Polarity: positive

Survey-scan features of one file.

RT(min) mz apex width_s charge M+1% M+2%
0.72 867.833 1.2e1 3 - - -
0.72 124.048 8.1e0 4 - - -
0.73 443.882 3.1e1 3 - - -
0.73 117.953 2.5e1 3 - - -
0.73 265.023 1.3e1 3 - - -
0.74 984.808 7.1e0 4 - - -
0.83 173.022 2.8e1 3 - - -
0.85 262.109 2.0e1 4 - - -
0.89 166.919 2.5e1 4 - - -
0.89 277.032 2.4e1 3 - - -
0.93 109.031 3.1e1 3 - - -
0.94 136.064 3.6e1 2 - - -
0.96 264.024 3.4e1 4 - - -
0.97 455.023 4.1e1 4 - - -
0.97 681.117 9.1e0 2 - - -
0.98 212.842 1.3e1 3 - - -
0.99 519.000 2.4e1 5 - - -
0.99 322.977 1.4e1 5 - - -
0.99 321.958 1.2e1 3 - - -
1.01 275.996 3.4e1 10 - - -
1.01 495.023 2.5e1 6 - - -
1.01 486.051 1.9e1 5 - - -
1.02 368.008 1.8e1 4 - - -
1.02 149.068 5.1e0 6 - - -
1.03 113.966 1.2e1 4 - - -
1.04 222.942 1.8e1 4 - - -
1.04 613.174 7.6e0 3 - - -
1.04 569.934 7.1e0 5 - - -
1.05 484.138 6.1e0 6 - - -
1.06 141.960 1.9e1 3 - - -
1.06 314.975 1.8e1 6 - - -
1.06 102.058 9.1e0 4 - - -
1.06 489.202 6.1e0 4 - - -
1.07 105.113 1.2e1 3 - - -
1.07 102.051 5.1e0 4 - - -
1.08 440.024 5.1e0 5 - - -
1.09 158.962 9.1e0 5 - - -
1.09 202.956 7.1e0 4 - - -
1.09 146.098 5.1e0 5 - - -
1.09 358.934 4.1e0 4 - - -
